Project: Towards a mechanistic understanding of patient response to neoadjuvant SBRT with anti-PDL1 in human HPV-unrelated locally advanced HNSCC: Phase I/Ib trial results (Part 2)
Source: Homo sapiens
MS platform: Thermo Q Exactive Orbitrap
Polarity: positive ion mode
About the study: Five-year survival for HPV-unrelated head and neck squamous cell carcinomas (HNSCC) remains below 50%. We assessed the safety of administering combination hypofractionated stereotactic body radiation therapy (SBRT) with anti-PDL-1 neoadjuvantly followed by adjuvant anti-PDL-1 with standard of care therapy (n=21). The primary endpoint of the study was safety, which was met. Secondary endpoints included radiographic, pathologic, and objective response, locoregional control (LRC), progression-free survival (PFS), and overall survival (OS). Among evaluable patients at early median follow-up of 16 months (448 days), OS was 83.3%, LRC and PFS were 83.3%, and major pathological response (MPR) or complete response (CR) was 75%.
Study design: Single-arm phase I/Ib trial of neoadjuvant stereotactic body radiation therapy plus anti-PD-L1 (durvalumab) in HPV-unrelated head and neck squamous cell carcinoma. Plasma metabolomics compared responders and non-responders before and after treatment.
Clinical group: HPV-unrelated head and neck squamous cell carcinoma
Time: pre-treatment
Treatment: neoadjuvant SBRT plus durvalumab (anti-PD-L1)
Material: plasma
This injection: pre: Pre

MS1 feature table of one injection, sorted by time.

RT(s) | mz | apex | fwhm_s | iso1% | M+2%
4 | 133.530 | 3.9e4 | 2 | - | -
4 | 152.036 | 2.3e4 | 3 | - | -
4 | 110.060 | 1.9e4 | 2 | - | -
4 | 306.917 | 1.9e4 | 3 | - | -
4 | 86.079 | 1.9e4 | 3 | - | -
4 | 269.902 | 2.2e4 | 2 | - | -
4 | 215.010 | 2.0e4 | 4 | - | -
5 | 217.954 | 2.0e4 | 3 | - | -
6 | 97.065 | 2.8e4 | 21 | - | -
6 | 123.080 | 2.8e4 | 6 | - | -
6 | 249.943 | 2.4e4 | 2 | - | -
6 | 213.185 | 2.3e4 | 3 | - | -
6 | 293.884 | 2.0e4 | 4 | - | -
6 | 99.014 | 6.7e4 | 1 | - | -
6 | 285.909 | 2.4e4 | 8 | - | -
6 | 129.091 | 2.1e4 | 4 | - | -
6 | 142.961 | 2.0e4 | 3 | - | -
6 | 108.517 | 1.9e5 | 34 | - | -
6 | 101.011 | 3.9e4 | 6 | - | -
6 | 161.128 | 2.3e4 | 10 | - | -
7 | 156.997 | 2.9e4 | 4 | - | -
7 | 177.956 | 2.9e4 | 13 | - | -
7 | 289.980 | 2.6e4 | 6 | - | -
7 | 166.004 | 2.5e4 | 2 | - | -
7 | 183.138 | 2.5e4 | 13 | - | -
7 | 330.916 | 2.4e4 | 6 | - | -
7 | 183.033 | 2.4e4 | 12 | - | -
7 | 137.079 | 2.4e4 | 3 | - | -
7 | 115.039 | 2.3e4 | 4 | - | -
7 | 119.014 | 2.2e4 | 6 | - | -
7 | 193.999 | 2.2e4 | 1 | - | -
7 | 151.937 | 2.1e4 | 3 | - | -
7 | 212.944 | 2.0e4 | 3 | - | -
8 | 101.011 | 3.2e4 | 10 | - | -
8 | 102.536 | 3.2e4 | 6 | - | -
8 | 269.902 | 2.6e4 | 16 | - | -
8 | 94.545 | 2.3e4 | 4 | - | -
9 | 180.950 | 3.0e4 | 11 | - | -
10 | 132.531 | 2.0e5 | 3 | - | -
10 | 149.988 | 3.1e4 | 18 | - | -
10 | 85.028 | 2.4e4 | 10 | - | -
10 | 86.079 | 2.2e4 | 2 | - | -
10 | 253.070 | 2.1e4 | 6 | - | -
10 | 126.055 | 2.8e4 | 8 | - | -
11 | 86.084 | 3.2e4 | 25 | - | -
11 | 97.969 | 2.9e4 | 8 | - | -
11 | 171.138 | 2.7e4 | 14 | - | -
11 | 122.096 | 2.7e4 | 23 | - | -
11 | 160.097 | 2.6e4 | 4 | - | -
11 | 99.092 | 2.5e4 | 10 | - | -
11 | 113.107 | 2.5e4 | 6 | - | -
11 | 208.029 | 2.4e4 | 11 | - | -
11 | 151.075 | 2.4e4 | 7 | - | -
11 | 140.069 | 2.3e4 | 6 | - | -
11 | 168.123 | 2.1e4 | 3 | - | -
11 | 88.023 | 2.7e4 | 8 | - | -
11 | 213.024 | 2.0e4 | 6 | - | -
11 | 153.948 | 2.9e4 | 7 | - | -
11 | 173.984 | 2.4e4 | 3 | - | -
12 | 235.092 | 1.9e4 | 3 | - | -
13 | 152.036 | 2.7e4 | 10 | - | -
13 | 110.009 | 2.5e4 | 24 | - | -
13 | 146.961 | 2.3e4 | 7 | - | -
13 | 223.096 | 2.2e4 | 4 | - | -
13 | 105.091 | 2.2e4 | 7 | - | -
14 | 132.035 | 4.8e4 | 20 | - | -
14 | 102.536 | 2.7e4 | 5 | - | -
14 | 161.003 | 2.6e4 | 7 | - | -
14 | 325.881 | 2.3e4 | 7 | - | -
14 | 121.971 | 2.2e4 | 3 | - | -
15 | 354.041 | 2.9e4 | 18 | - | -
15 | 151.937 | 2.6e4 | 5 | - | -
15 | 123.080 | 2.5e4 | 7 | - | -
15 | 72.937 | 2.4e4 | 4 | - | -
15 | 135.117 | 2.5e4 | 6 | - | -
15 | 173.117 | 2.2e4 | 4 | - | -
15 | 99.014 | 6.0e4 | 6 | - | -
15 | 70.492 | 2.5e4 | 5 | - | -
15 | 195.138 | 2.4e4 | 13 | - | -
15 | 91.028 | 2.1e4 | 1 | - | -
15 | 115.095 | 2.1e4 | 7 | - | -
16 | 132.066 | 3.1e4 | 23 | - | -
16 | 125.060 | 2.8e4 | 22 | - | -
16 | 236.956 | 2.7e4 | 3 | - | -
16 | 124.978 | 2.6e4 | 3 | - | -
16 | 249.943 | 2.5e4 | 9 | - | -
16 | 75.935 | 2.3e4 | 13 | - | -
16 | 115.039 | 2.2e4 | 1 | - | -
16 | 95.044 | 2.7e4 | 11 | - | -
16 | 129.091 | 2.3e4 | 4 | - | -
16 | 133.927 | 2.5e4 | 3 | - | -
16 | 102.508 | 2.4e4 | 6 | - | -
17 | 173.081 | 3.4e4 | 15 | - | -
17 | 157.974 | 2.7e4 | 25 | - | -
17 | 153.948 | 2.5e4 | 4 | - | -
17 | 197.001 | 2.9e4 | 10 | - | -
17 | 182.947 | 2.8e4 | 7 | - | -
17 | 213.185 | 2.6e4 | 2 | - | -
17 | 159.006 | 2.5e4 | 15 | - | -
17 | 215.010 | 2.4e4 | 10 | - | -
17 | 87.004 | 2.3e4 | 2 | - | -
17 | 221.994 | 2.3e4 | 2 | - | -
17 | 142.961 | 2.1e4 | 4 | - | -
18 | 99.014 | 6.3e4 | 3 | - | -
18 | 135.102 | 3.0e4 | 30 | - | -
18 | 96.961 | 2.3e4 | 19 | - | -
18 | 212.944 | 2.3e4 | 5 | - | -
18 | 94.545 | 2.3e4 | 2 | - | -
18 | 296.863 | 2.1e4 | 3 | - | -
18 | 383.982 | 2.8e4 | 7 | - | -
19 | 209.153 | 2.3e4 | 15 | - | -
19 | 157.122 | 2.9e4 | 28 | - | -
19 | 126.091 | 2.8e4 | 11 | - | -
19 | 99.092 | 2.5e4 | 11 | - | -
19 | 116.082 | 2.4e4 | 5 | - | -
19 | 126.055 | 2.3e4 | 6 | - | -
20 | 227.010 | 2.1e5 | 34 | - | -
20 | 99.014 | 4.7e4 | 3 | - | -
20 | 101.011 | 3.6e4 | 10 | - | -
20 | 152.071 | 2.7e4 | 29 | - | -
20 | 181.993 | 2.6e4 | 2 | - | -
20 | 161.128 | 2.5e4 | 4 | - | -
20 | 180.950 | 2.3e4 | 3 | - | -
20 | 177.956 | 2.5e4 | 9 | - | -
21 | 211.044 | 2.3e4 | 3 | - | -
21 | 332.916 | 2.6e4 | 2 | - | -
21 | 332.977 | 2.4e4 | 3 | - | -
21 | 70.493 | 2.3e4 | 12 | - | -
21 | 296.863 | 2.3e4 | 3 | - | -
21 | 253.070 | 2.1e4 | 4 | - | -
22 | 116.082 | 2.2e4 | 4 | - | -
22 | 135.926 | 3.1e4 | 19 | - | -
22 | 97.969 | 2.5e4 | 8 | - | -
22 | 75.935 | 2.3e4 | 3 | - | -
22 | 206.988 | 2.2e4 | 2 | - | -
22 | 195.138 | 2.1e4 | 3 | - | -
22 | 153.949 | 2.1e4 | 2 | - | -
22 | 88.023 | 2.7e4 | 10 | - | -
22 | 197.001 | 2.5e4 | 4 | - | -
23 | 123.080 | 3.0e4 | 11 | - | -
23 | 168.123 | 2.9e4 | 3 | - | -
23 | 155.070 | 2.8e4 | 19 | - | -
23 | 326.937 | 2.5e4 | 16 | - | -
23 | 115.039 | 2.3e4 | 7 | - | -
23 | 126.128 | 1.9e4 | 3 | - | -
24 | 124.097 | 2.3e4 | 5 | - | -
24 | 95.044 | 3.1e4 | 3 | - | -
24 | 185.154 | 2.4e4 | 6 | - | -
25 | 173.081 | 2.7e4 | 6 | - | -
25 | 126.091 | 2.5e4 | 10 | - | -
25 | 236.957 | 3.0e4 | 9 | - | -
25 | 126.955 | 2.9e4 | 21 | - | -
25 | 208.028 | 1.9e4 | 3 | - | -
25 | 207.985 | 1.9e4 | 3 | - | -
26 | 101.011 | 3.3e4 | 6 | - | -
26 | 181.993 | 2.5e4 | 2 | - | -
26 | 213.185 | 2.2e4 | 5 | - | -
26 | 223.096 | 2.2e4 | 3 | - | -
26 | 234.133 | 3.2e4 | 20 | - | -
26 | 129.055 | 2.5e4 | 5 | - | -
26 | 161.003 | 2.4e4 | 9 | - | -
26 | 137.096 | 2.7e4 | 10 | - | -
26 | 290.978 | 2.6e4 | 7 | - | -
27 | 192.967 | 2.9e4 | 5 | - | -
27 | 121.966 | 2.9e4 | 28 | - | -
27 | 151.937 | 2.9e4 | 10 | - | -
27 | 160.986 | 2.7e4 | 2 | - | -
27 | 285.909 | 2.5e4 | 6 | - | -
27 | 110.060 | 2.3e4 | 6 | - | -
27 | 84.960 | 2.3e4 | 4 | - | -
27 | 198.978 | 2.2e4 | 5 | - | -
27 | 176.928 | 2.2e4 | 6 | - | -
27 | 72.937 | 2.2e4 | 5 | - | -
27 | 170.949 | 2.2e4 | 5 | - | -
27 | 142.961 | 2.1e4 | 4 | - | -
27 | 152.036 | 3.3e4 | 5 | - | -
27 | 212.944 | 2.8e4 | 10 | - | -
27 | 168.123 | 2.6e4 | 4 | - | -
27 | 151.075 | 2.6e4 | 11 | - | -
27 | 134.081 | 2.5e4 | 4 | - | -
27 | 112.076 | 2.4e4 | 23 | - | -
27 | 160.097 | 2.4e4 | 6 | - | -
27 | 221.994 | 2.3e4 | 7 | - | -
28 | 126.055 | 2.5e4 | 8 | - | -
28 | 138.480 | 3.7e4 | 7 | - | -
28 | 183.138 | 2.5e4 | 6 | - | -
29 | 127.112 | 2.8e4 | 19 | - | -
29 | 241.216 | 2.8e4 | 8 | - | -
29 | 269.902 | 2.5e4 | 3 | - | -
29 | 195.962 | 2.1e4 | 3 | - | -
30 | 135.925 | 3.4e4 | 6 | - | -
30 | 181.993 | 1.9e4 | 5 | - | -
30 | 179.093 | 3.8e4 | 19 | - | -
30 | 75.935 | 2.2e4 | 7 | - | -
30 | 383.983 | 3.1e4 | 11 | - | -
31 | 137.079 | 2.2e4 | 5 | - | -
31 | 115.039 | 2.4e4 | 4 | - | -
31 | 235.169 | 2.4e4 | 2 | - | -
31 | 223.096 | 2.3e4 | 2 | - | -
32 | 132.035 | 3.5e4 | 7 | - | -
32 | 190.050 | 3.1e4 | 4 | - | -
32 | 134.081 | 2.7e4 | 2 | - | -
32 | 208.029 | 2.6e4 | 5 | - | -
32 | 124.097 | 2.5e4 | 3 | - | -
32 | 145.960 | 2.4e4 | 23 | - | -
32 | 195.138 | 2.4e4 | 9 | - | -
32 | 126.955 | 2.3e4 | 3 | - | -
32 | 235.092 | 2.2e4 | 3 | - | -
32 | 111.080 | 2.2e4 | 5 | - | -
32 | 215.010 | 2.2e4 | 3 | - | -
32 | 213.185 | 2.1e4 | 2 | - | -
32 | 157.994 | 3.6e4 | 4 | - | -
32 | 116.524 | 3.2e4 | 10 | - | -
32 | 94.065 | 3.0e4 | 12 | - | -
32 | 230.982 | 2.9e4 | 8 | - | -
32 | 174.113 | 2.8e4 | 2 | - | -
32 | 183.033 | 2.7e4 | 2 | - | -
32 | 185.154 | 2.6e4 | 4 | - | -
32 | 123.117 | 2.5e4 | 4 | - | -
32 | 332.977 | 2.3e4 | 3 | - | -
32 | 369.351 | 2.9e4 | 5 | - | -
33 | 101.012 | 3.3e4 | 5 | - | -
33 | 99.014 | 7.0e4 | 4 | - | -
33 | 153.948 | 3.4e5 | 2 | - | -
33 | 167.963 | 2.9e5 | 1 | - | -
33 | 180.950 | 2.7e5 | 1 | - | -
33 | 169.960 | 1.9e5 | 1 | - | -
33 | 171.959 | 1.6e5 | 1 | - | -
33 | 77.999 | 4.6e4 | 3 | - | -
34 | 89.507 | 2.7e5 | 2 | - | -
34 | 279.910 | 2.1e5 | 1 | - | -
34 | 115.957 | 2.0e5 | 3 | - | -
34 | 312.942 | 1.8e5 | 3 | - | -
34 | 314.943 | 1.5e5 | 3 | - | -
34 | 84.011 | 3.0e5 | 2 | - | -
34 | 144.992 | 1.6e5 | 3 | - | -
34 | 136.062 | 1.5e5 | 2 | - | -
34 | 133.968 | 1.4e5 | 3 | - | -
34 | 459.857 | 1.4e5 | 2 | - | -
34 | 108.067 | 1.1e5 | 2 | - | -
34 | 377.870 | 1.1e5 | 3 | - | -
34 | 404.872 | 1.0e5 | 2 | - | -
34 | 258.944 | 1.0e5 | 3 | - | -
34 | 265.922 | 9.3e4 | 2 | - | -
34 | 170.012 | 8.9e4 | 2 | - | -
35 | 184.003 | 2.6e5 | 3 | - | -
35 | 273.916 | 2.3e5 | 3 | - | -
35 | 244.946 | 1.3e5 | 2 | - | -
35 | 320.951 | 9.2e4 | 2 | - | -
35 | 247.948 | 3.6e5 | 2 | - | -
35 | 263.925 | 3.4e5 | 3 | - | -
35 | 279.924 | 2.8e5 | 3 | - | -
35 | 229.938 | 2.7e5 | 2 | - | -
35 | 359.895 | 2.4e5 | 2 | - | -
35 | 299.962 | 2.3e5 | 2 | - | -
35 | 156.014 | 2.3e5 | 2 | - | -
35 | 198.010 | 2.2e5 | 3 | - | -
35 | 174.991 | 1.8e5 | 3 | - | -
35 | 91.527 | 1.7e5 | 3 | - | -
35 | 158.981 | 1.6e5 | 3 | - | -
35 | 86.992 | 1.6e5 | 2 | - | -
35 | 249.945 | 1.5e5 | 2 | - | -
35 | 263.946 | 1.4e5 | 2 | - | -
35 | 170.041 | 1.4e5 | 2 | - | -
35 | 489.854 | 1.4e5 | 2 | - | -
35 | 330.931 | 1.4e5 | 2 | - | -
35 | 400.922 | 1.3e5 | 2 | - | -
35 | 244.085 | 1.3e5 | 3 | - | -
35 | 413.950 | 1.2e5 | 2 | - | -
35 | 225.029 | 1.1e5 | 2 | - | -
35 | 387.935 | 1.1e5 | 2 | - | -
35 | 235.952 | 1.1e5 | 2 | - | -
35 | 373.917 | 9.7e4 | 2 | - | -
35 | 186.027 | 9.5e4 | 1 | - | -
35 | 200.040 | 9.3e4 | 2 | - | -
35 | 159.024 | 3.7e5 | 2 | - | -
35 | 272.961 | 3.0e5 | 2 | - | -
35 | 288.938 | 2.8e5 | 3 | - | -
35 | 216.018 | 2.5e5 | 2 | - | -
35 | 260.924 | 2.0e5 | 3 | - | -
35 | 254.987 | 1.9e5 | 2 | - | -
35 | 197.040 | 1.7e5 | 2 | - | -
35 | 298.966 | 1.6e5 | 3 | - | -
35 | 371.957 | 1.6e5 | 2 | - | -
35 | 325.019 | 1.3e5 | 1 | - | -
35 | 266.938 | 1.2e5 | 2 | - | -
35 | 195.061 | 9.5e4 | 1 | - | -
35 | 157.005 | 9.4e4 | 2 | - | -
35 | 142.976 | 9.2e4 | 2 | - | -
35 | 409.882 | 9.1e4 | 2 | - | -
36 | 170.066 | 3.6e5 | 3 | - | -
36 | 442.878 | 3.6e5 | 2 | - | -
36 | 84.038 | 3.5e5 | 3 | - | -
36 | 346.908 | 3.5e5 | 3 | - | -
36 | 299.971 | 3.4e5 | 3 | - | -
36 | 375.873 | 3.4e5 | 3 | - | -
36 | 165.051 | 3.3e5 | 3 | - | -
36 | 105.003 | 3.0e5 | 2 | - | -
36 | 184.030 | 2.8e5 | 2 | - | -
36 | 325.951 | 2.7e5 | 2 | - | -
36 | 159.017 | 2.6e5 | 2 | - | -
36 | 218.984 | 2.3e5 | 3 | - | -
36 | 247.912 | 2.1e5 | 3 | - | -
36 | 101.053 | 2.0e5 | 2 | - | -
36 | 251.929 | 1.8e5 | 3 | - | -
36 | 284.986 | 1.4e5 | 2 | - | -
36 | 203.059 | 1.3e5 | 3 | - | -
36 | 72.028 | 1.2e5 | 2 | - | -
36 | 188.023 | 1.2e5 | 2 | - | -
36 | 112.520 | 1.1e5 | 6 | - | -
36 | 204.888 | 1.1e5 | 2 | - | -
36 | 126.536 | 1.1e5 | 2 | - | -
36 | 158.013 | 3.0e5 | 2 | - | -
36 | 138.511 | 2.9e5 | 2 | - | -
36 | 218.948 | 2.6e5 | 2 | - | -
36 | 312.934 | 2.3e5 | 1 | - | -
36 | 211.039 | 2.3e5 | 2 | - | -
36 | 243.959 | 2.2e5 | 2 | - | -
36 | 92.024 | 2.0e5 | 2 | - | -
36 | 105.021 | 1.9e5 | 3 | - | -
36 | 106.023 | 1.8e5 | 3 | - | -
36 | 588.813 | 1.7e5 | 3 | - | -
36 | 88.953 | 1.7e5 | 2 | - | -
36 | 398.426 | 1.6e5 | 2 | - | -
36 | 100.529 | 1.4e5 | 3 | - | -
36 | 107.031 | 1.3e5 | 3 | - | -
36 | 222.899 | 1.3e5 | 3 | - | -
36 | 274.950 | 1.3e5 | 3 | - | -
36 | 142.035 | 1.2e5 | 3 | - | -
36 | 333.447 | 3.5e5 | 1 | - | -
36 | 300.963 | 3.3e5 | 3 | - | -
36 | 134.991 | 3.3e5 | 2 | - | -
36 | 377.913 | 3.1e5 | 1 | - | -
36 | 113.035 | 3.0e5 | 3 | - | -
36 | 103.532 | 2.8e5 | 2 | - | -
36 | 218.910 | 2.6e5 | 1 | - | -
36 | 389.894 | 2.6e5 | 2 | - | -
36 | 175.003 | 2.5e5 | 3 | - | -
36 | 115.087 | 2.5e5 | 3 | - | -
36 | 284.938 | 2.2e5 | 2 | - | -
36 | 236.921 | 2.1e5 | 3 | - | -
36 | 604.791 | 2.1e5 | 2 | - | -
36 | 115.028 | 2.0e5 | 3 | - | -
36 | 88.528 | 2.0e5 | 3 | - | -
36 | 80.016 | 1.9e5 | 2 | - | -
36 | 145.017 | 1.9e5 | 2 | - | -
36 | 74.975 | 1.8e5 | 3 | - | -
36 | 277.947 | 1.8e5 | 1 | - | -
36 | 117.022 | 1.8e5 | 3 | - | -
36 | 269.959 | 1.7e5 | 2 | - | -
36 | 118.047 | 1.5e5 | 2 | - | -
36 | 163.028 | 1.4e5 | 2 | - | -
36 | 190.002 | 1.4e5 | 3 | - | -
36 | 106.992 | 1.3e5 | 3 | - | -
36 | 170.009 | 1.0e5 | 2 | - | -
37 | 300.915 | 3.5e5 | 2 | - | -
37 | 157.029 | 2.9e5 | 3 | - | -
37 | 158.049 | 2.7e5 | 3 | - | -
37 | 91.528 | 2.7e5 | 1 | - | -
37 | 80.988 | 2.6e5 | 2 | - | -
37 | 111.537 | 1.9e5 | 3 | - | -
37 | 70.511 | 1.4e5 | 3 | - | -
37 | 101.528 | 3.2e5 | 3 | - | -
37 | 253.047 | 2.8e5 | 2 | - | -
37 | 278.893 | 2.5e5 | 1 | - | -
37 | 321.034 | 2.3e5 | 2 | - | -
37 | 606.864 | 2.2e5 | 1 | - | -
37 | 173.078 | 1.9e5 | 4 | - | -
37 | 177.996 | 1.8e5 | 2 | - | -
37 | 134.012 | 1.7e5 | 2 | - | -
37 | 93.024 | 1.5e5 | 3 | - | -
37 | 157.083 | 1.5e5 | 3 | - | -
37 | 239.089 | 1.0e5 | 3 | - | -
37 | 320.869 | 3.6e5 | 2 | - | -
37 | 306.893 | 2.6e5 | 2 | - | -
37 | 292.914 | 2.3e5 | 2 | - | -
37 | 224.927 | 2.2e5 | 1 | - | -
38 | 476.906 | 3.2e5 | 2 | - | -
38 | 456.844 | 2.8e5 | 1 | - | -
38 | 916.782 | 2.6e5 | 1 | - | -
38 | 155.079 | 2.6e5 | 2 | - | -
38 | 544.893 | 2.3e5 | 1 | - | -
38 | 592.819 | 2.2e5 | 1 | - | -
38 | 201.089 | 2.1e5 | 3 | - | -
38 | 612.881 | 2.0e5 | 1 | - | -
38 | 317.115 | 1.9e5 | 3 | - | -
38 | 728.794 | 1.8e5 | 1 | - | -
38 | 660.806 | 1.7e5 | 1 | - | -
38 | 796.781 | 1.4e5 | 1 | - | -
38 | 608.868 | 3.5e5 | 1 | - | -
38 | 812.831 | 3.1e5 | 1 | - | -
38 | 313.035 | 2.6e5 | 1 | - | -
38 | 336.015 | 2.6e5 | 2 | - | -
38 | 268.028 | 1.7e5 | 2 | - | -
38 | 286.951 | 1.4e5 | 2 | - | -
38 | 193.035 | 1.3e5 | 2 | - | -
38 | 245.048 | 1.3e5 | 1 | - | -
38 | 82.026 | 9.4e4 | 2 | - | -
38 | 532.846 | 3.0e5 | 1 | - | -
38 | 328.884 | 2.6e5 | 1 | - | -
